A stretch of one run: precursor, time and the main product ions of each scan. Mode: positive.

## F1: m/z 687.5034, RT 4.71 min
strong (>30%): 184.0725 504.4373 628.4308 687.5043
medium (5-30%): 86.0959 104.1055 146.9787 185.0792 415.6655 505.4420 629.4314 631.3557
weak (<5%): 95.0825 132.0875 144.0983 201.0676 295.1147 311.2595 345.9723 475.3449 540.3401 567.7778 573.3730 608.3793 620.3522 630.4362 658.3597 670.4453

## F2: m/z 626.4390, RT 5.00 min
strong (>30%): 184.0730 594.4117
medium (5-30%): 185.0781 595.4149 596.4156
weak (<5%): 186.0793

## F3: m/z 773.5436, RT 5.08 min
strong (>30%): 184.0724
medium (5-30%): 743.5283 773.5406
weak (<5%): 86.0963 185.0750

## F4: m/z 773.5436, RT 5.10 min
strong (>30%): 184.0726
medium (5-30%): 185.0757 773.5418
weak (<5%): 104.1058 743.5340 744.5334

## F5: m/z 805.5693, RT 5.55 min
strong (>30%): 184.0729
medium (5-30%): 805.5695
weak (<5%): 86.0960 185.0739

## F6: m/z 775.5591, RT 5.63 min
strong (>30%): 184.0726
medium (5-30%): 185.0751 775.5574
weak (<5%): 745.5435

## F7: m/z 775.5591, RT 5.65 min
strong (>30%): 184.0728
medium (5-30%): 185.0759 775.5579
weak (<5%): 745.5428

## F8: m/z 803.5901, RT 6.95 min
strong (>30%): 184.0728
medium (5-30%): 803.5880
weak (<5%): 185.0750

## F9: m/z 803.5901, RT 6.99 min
strong (>30%): 184.0729
medium (5-30%): 185.0747 803.5895
weak (<5%): 86.0980 182.1531 773.5817

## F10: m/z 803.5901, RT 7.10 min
strong (>30%): 184.0724
medium (5-30%): 803.5880
weak (<5%): 185.0762 313.2762 773.5778

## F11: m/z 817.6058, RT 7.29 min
strong (>30%): 184.0723
medium (5-30%): 817.6032
weak (<5%): 86.0961 104.1059 182.1520 185.0765 186.0757 313.2741 364.2601 767.5615 785.5735 786.5727 787.5939 799.5828

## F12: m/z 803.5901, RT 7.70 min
strong (>30%): 184.0728 803.5905
medium (5-30%): 104.1057 185.0769
weak (<5%): 313.2704 787.5878

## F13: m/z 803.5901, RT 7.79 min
strong (>30%): 184.0725 803.5890
medium (5-30%): 185.0767
weak (<5%): 71.0847 86.0956 104.1059 177.0905 339.2880 703.4772 771.5540

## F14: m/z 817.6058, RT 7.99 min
strong (>30%): 184.0729 817.6061
weak (<5%): 86.0964 185.0757

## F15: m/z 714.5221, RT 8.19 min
strong (>30%): 184.0730 714.5208
medium (5-30%): 388.2024 389.2065
weak (<5%): 85.1011 185.0754 313.2730 390.2024 446.3255

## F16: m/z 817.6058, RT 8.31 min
strong (>30%): 184.0731 817.6057
medium (5-30%): 185.0757
weak (<5%): 86.0962

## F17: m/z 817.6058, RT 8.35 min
strong (>30%): 184.0727 817.6062
medium (5-30%): 185.0749
weak (<5%): 86.0968

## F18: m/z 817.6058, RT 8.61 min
strong (>30%): 184.0725
medium (5-30%): 185.0767 817.6075
weak (<5%): 86.0954 263.1746

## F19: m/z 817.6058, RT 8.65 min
strong (>30%): 184.0730 817.6025
medium (5-30%): 86.0974 185.0769
weak (<5%): 58.0727 96.0516 168.0760 207.1332 254.1443 279.2090 313.2716 423.3105 761.4623 770.4518 774.5070 802.6015

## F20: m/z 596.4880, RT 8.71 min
strong (>30%): 350.2323 564.4606
medium (5-30%): 288.2887 351.2332 382.2584 546.4496 547.4550 548.4572 565.4634 566.4678
weak (<5%): 57.0325 57.0702 74.0594 85.1002 289.2891 352.2382 383.2595 567.4694

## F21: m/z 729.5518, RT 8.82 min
strong (>30%): 184.0727
medium (5-30%): 185.0775 729.5519
weak (<5%): 85.1011 364.2630 367.2503 368.2458 699.4363 712.5396

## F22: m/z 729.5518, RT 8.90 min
strong (>30%): 184.0729
medium (5-30%): 185.0742 729.5518
weak (<5%): 57.0688 67.0532 71.0843 79.0531 85.0273 91.0534 95.0839 97.0628 109.0629 165.1262 167.1056 207.0996 207.1131 217.1209 323.1453 327.2830 335.2565 339.1875 339.2832 619.4453 674.4182 683.4393 711.5372

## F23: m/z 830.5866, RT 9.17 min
strong (>30%): 184.0727 830.5887
weak (<5%): 73.0637 104.1050 114.0884 140.0692 143.1056 185.0775 247.2017 414.2573 425.3273 437.3814 492.2800 506.4196 560.3667 563.3984 566.4645 580.3864 635.3613 678.4490 730.5016 731.4999 765.5182 772.4827 775.6526 784.5742 798.5612 813.5864

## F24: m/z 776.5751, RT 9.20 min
strong (>30%): 184.0728 776.5776
medium (5-30%): 355.1894 758.5662 759.5714 760.5740
weak (<5%): 113.0580 127.0758 143.0830 145.0974 155.1787 177.0511 196.0572 227.1281 253.1234 327.2881 339.2896 344.1591 386.2001 425.3559 437.3611 545.3761 561.3957 640.3520 714.5064 719.4564 743.5118 748.4792

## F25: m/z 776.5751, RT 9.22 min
strong (>30%): 184.0726
medium (5-30%): 86.0960 185.0748
weak (<5%): 60.0804 71.0834 79.0541 95.0843 107.0842 121.1020 124.9985 179.1039 186.0774 200.1422 203.1053 265.2506 365.1438 741.4916

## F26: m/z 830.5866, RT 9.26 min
strong (>30%): 184.0724 830.5878
medium (5-30%): 86.0954 291.0934 615.4372 775.4753
weak (<5%): 60.0792 71.0733 191.0555 291.1776 313.2707 369.1650 412.2570 487.3208 534.3127 546.3766 645.4187 647.4954 677.4457 692.4735 746.4831 768.4628 772.4931 772.5296 773.4854 784.5982 797.5826 815.6232

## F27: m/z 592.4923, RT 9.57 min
strong (>30%): 350.2319
medium (5-30%): 316.3187 351.2351 352.2376 574.4840 575.4840 592.4907
weak (<5%): 85.1011 99.1154 111.0414 127.1472 147.1145 165.1614 184.0710 250.1512 273.2389 276.1928 298.3080 317.3232

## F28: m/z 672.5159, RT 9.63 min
strong (>30%): 672.5161
medium (5-30%): 313.2709
weak (<5%): 101.0947 105.0679 123.0775 142.0865 147.0801 157.0981 170.1025 184.0687 213.1625 215.1409 271.1651 272.1730 289.1808 322.1440 335.2180 340.2945 357.1637 357.2056 529.3766 546.4157 590.4485 638.4862 639.4546 639.4905 658.4308 658.4594

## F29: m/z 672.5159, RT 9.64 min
strong (>30%): 672.5165
weak (<5%): 83.0833 107.0469 117.0533 127.0737 135.0407 142.0575 179.1086 183.1355 184.0728 187.1125 207.1390 209.1153 213.1274 239.1638 253.1555 265.1606 273.2210 289.1807 297.1814 313.2702 403.2045 403.2285 463.3350 469.3503 519.3951 641.5147 655.5152

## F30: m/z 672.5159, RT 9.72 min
strong (>30%): 672.5162
medium (5-30%): 57.0335 57.0701 171.0774 209.0916 313.2725 655.4802
weak (<5%): 69.0337 81.0332 85.1004 99.1173 111.1153 145.0636 151.1098 173.0960 175.1122 219.1701 256.1828 265.1430 393.3147 401.2749 413.2308 465.3566 493.3784 569.4195 623.4659 643.5163 657.5023

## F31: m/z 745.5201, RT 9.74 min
strong (>30%): 745.5205
medium (5-30%): 71.0493 95.0840 181.0855 184.0735 225.1104 229.0810 237.1663 277.2132 350.2289 359.1850 359.2635 392.2834 495.2281 547.3893 585.3690 586.3892 593.4078 639.4542 648.4919 658.4272 679.5085 685.4447 699.4880 713.4521 713.5040 714.5259 730.4986

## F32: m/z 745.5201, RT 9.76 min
strong (>30%): 745.5204
medium (5-30%): 97.1012 105.0681 109.0993 184.0718 260.2041 425.2898 432.2129 517.3140 552.4015 674.4644 684.5269 715.5070 716.5128 729.5264
weak (<5%): 199.0955 236.2056 263.1638 335.2556 353.1136 369.1287 397.2889 415.2322 453.2790 646.4850 698.4257 700.4832 714.4967

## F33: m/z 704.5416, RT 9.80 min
strong (>30%): 704.5410
medium (5-30%): 57.0712 67.0534 79.0539 85.0298 85.0816 95.0839 109.0635 161.0569 177.0503 183.1162 184.0730 189.1259 190.0969 203.1027 236.1501 239.2364 257.2413 339.2888 341.3032 491.3774 516.3343 548.4160 563.4810 578.5115 648.4763 659.5153 672.5246

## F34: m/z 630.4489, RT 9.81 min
strong (>30%): 630.4514
medium (5-30%): 57.0344 109.0988 143.0869 147.1145 149.0922 155.1362 171.1395 177.1127 279.1766 295.2988 297.1846 335.2549 377.2333 379.2885 531.4155 535.4219 583.3956 612.4734 616.4651
weak (<5%): 71.0861 171.1214 235.1265 309.1816 505.3809 565.2853 581.4537 599.3979

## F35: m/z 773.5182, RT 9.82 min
strong (>30%): 184.0721
medium (5-30%): 71.0865 89.0588 97.0632 193.1230 199.1100 212.0500 227.0606 261.2133 279.1235 417.2260 423.3025 562.4418 575.4178 646.4950 684.5450 697.4979 698.5106
weak (<5%): 114.0907 153.0727 431.2386 501.3589 635.4966 667.4954 700.5113 713.5172 739.4955 745.5116

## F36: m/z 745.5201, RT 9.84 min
strong (>30%): 745.5182
medium (5-30%): 83.0877 129.0521 184.0728 197.1094 208.1029 226.1347 235.1327 262.1490 342.3106 387.2069 421.3728 434.2745 507.3953 546.4442 578.4053 579.3799 586.2340 599.4233 641.5040 673.4532 683.5157 686.5402 687.4528 702.4903 704.5729 713.4857 715.5082

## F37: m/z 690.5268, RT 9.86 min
strong (>30%): 690.5247
medium (5-30%): 183.0554 184.0695 187.1101 195.1157 267.1730 341.2985 349.1970 360.2130 674.5627
weak (<5%): 137.0581 149.0967 154.0471 235.0983 241.1416 243.1331 253.1599 281.2815 321.1788 341.2119 454.1282 471.4193 489.3563 591.4504 635.4489 641.4850 661.4695 673.4496

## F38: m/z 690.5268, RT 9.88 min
strong (>30%): 690.5269
medium (5-30%): 57.0334 77.0489 83.0485 99.0247 147.0804 153.0886 184.0733 302.2468 314.2800 315.2775 323.1951 329.1746 339.2830 341.3030 394.2901 418.2885 508.3923 508.5022 534.4477 544.4529 592.4891 658.4868 659.5491
weak (<5%): 507.2571 524.3264 656.4894 672.4155

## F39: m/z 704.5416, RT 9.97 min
strong (>30%): 672.5183 673.5225 704.5405
medium (5-30%): 61.0389 69.0679 138.0976 139.0336 215.0607 269.1746 282.1372 289.1743 319.1914 334.2282 348.3277 374.2833 446.3238 449.3430 480.4500 534.4503 550.4325 586.5453 642.5035 658.5398 660.5571 662.5493 670.4750 674.5227 675.5178

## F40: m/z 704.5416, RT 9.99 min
strong (>30%): 704.5424
medium (5-30%): 97.0276 125.0588 173.1323 210.0745 235.1099 359.2770 446.2628 491.4251 618.4122 655.4940 673.4341
weak (<5%): 149.1345 161.0925 264.1765 350.2651 475.3347 561.3712 590.4055 593.4403 598.4739 621.4659 655.5469 658.5657 666.4025 671.4948 672.5243 689.4009

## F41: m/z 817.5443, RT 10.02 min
strong (>30%): 817.5438
medium (5-30%): 121.0637 601.2357 616.4888 703.4451 715.5215 773.5547 783.5127
weak (<5%): 189.0938 322.1357 323.2552 351.2597 392.3198 503.3320 524.2870 536.3368 576.5137 625.4019 633.4390 648.4035 677.4711 685.4586 714.4770 787.5873 801.5517 801.6009

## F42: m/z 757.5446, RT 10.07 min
strong (>30%): 757.5424
medium (5-30%): 68.0554 184.0728 463.3331
weak (<5%): 104.1079 125.0199 137.0944 177.1241 182.0504 245.1179 330.1814 387.2493 419.1584 420.2403 427.3116 451.2951 451.3427 475.3681 499.3752 581.4116 599.4362 619.4105 651.4795 681.5037 698.5532 709.4885 713.4932 727.5145

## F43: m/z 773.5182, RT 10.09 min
strong (>30%): 152.0435 179.1411 183.0646 184.0769 185.0742 202.1266 341.3033 405.3191 495.3307 510.4264 575.3464 575.4286 583.3760 596.5599 743.5745 759.5085
medium (5-30%): 109.0989 493.1126 549.4633 569.6176 617.5179 644.4540 648.5018 659.4577 695.4648 708.5817 742.4385
weak (<5%): 717.5310

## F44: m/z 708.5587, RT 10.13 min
strong (>30%): 227.1985 708.5593
medium (5-30%): 57.0690 109.1022 187.1489 188.0987 228.2038 288.2011 534.3768 538.3289
weak (<5%): 341.2070 389.2369 437.3198 462.3869 496.4692 590.4139 593.4752 665.4769 692.4864 692.5789

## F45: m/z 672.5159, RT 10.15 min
strong (>30%): 672.5160
medium (5-30%): 71.0839 75.0452 203.1439 207.1734 233.1540 251.1204 333.1211 360.2271 477.3512
weak (<5%): 173.1322 239.2102 253.2880 322.2968 331.1894 337.2632 341.3011 361.2025 392.2167 421.2661 436.3082 449.3869 503.3047 558.4597 638.4794 640.4344 643.5037 654.4972

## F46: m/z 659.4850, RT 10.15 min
strong (>30%): 659.4816
medium (5-30%): 94.0663 99.1152 184.0711 195.0971 237.1623 254.1746 285.2402 287.2456 313.2713 344.3471 364.2438 521.4349 575.4641 616.4901 629.4295 641.4383 641.4760 642.5412
weak (<5%): 419.2607 520.5065 522.8915 626.4926 630.4775

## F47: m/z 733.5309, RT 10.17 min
strong (>30%): 113.1287 153.0905 184.0712 200.0723 247.1665 275.1284 283.2656 294.1819 307.1981 327.2924 418.1764 492.3811 520.3876 589.4449 597.4456 703.5185 715.5579 716.5759
medium (5-30%): 313.2723 525.7096 533.3970 547.4367 630.3514 647.5011 649.4924 651.4171 669.4716 683.4734

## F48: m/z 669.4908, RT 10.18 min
strong (>30%): 669.4879
medium (5-30%): 69.0681 109.0626 133.0873 167.0661 284.0889
weak (<5%): 97.1003 193.1583 214.1275 249.1522 311.2617 341.2635 352.2226 381.1877 440.3798 516.4077 618.5818 626.4879

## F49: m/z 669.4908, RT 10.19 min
strong (>30%): 669.4899
medium (5-30%): 59.0752 71.0840 83.0863 97.0998 179.1466 209.1292 293.1827 448.2715 475.3578 627.4885 642.5055 654.5048
weak (<5%): 171.1191 232.1205 374.1955 469.0974 469.3130 470.3180 492.4323

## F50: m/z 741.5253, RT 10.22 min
strong (>30%): 141.0867 211.2021 315.1863 335.1982 429.2631 741.5338
medium (5-30%): 75.0457 83.0102 107.0469 133.0647 147.0766 185.0803 310.2793 359.2188 371.2171 379.1897 401.2277 429.2237 507.3667 521.3775 543.3973 564.4958 579.4210 643.5025 665.4995 707.4720 711.5163 713.5215

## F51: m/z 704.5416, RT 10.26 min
strong (>30%): 672.5130 673.5224 704.5435
medium (5-30%): 81.0682 101.0611 138.0525 185.1302 187.0737 191.1414 211.0928 211.1083 248.1588 261.2587 265.1378 313.2712 316.3170 359.3159 394.2964 450.2642 492.4049 605.4279 646.4948 659.4969 672.5879 674.4642 674.5204 675.5283 689.5643

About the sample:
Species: Tunicata
MS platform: 6545 Q-TOF LC/MS
Preparation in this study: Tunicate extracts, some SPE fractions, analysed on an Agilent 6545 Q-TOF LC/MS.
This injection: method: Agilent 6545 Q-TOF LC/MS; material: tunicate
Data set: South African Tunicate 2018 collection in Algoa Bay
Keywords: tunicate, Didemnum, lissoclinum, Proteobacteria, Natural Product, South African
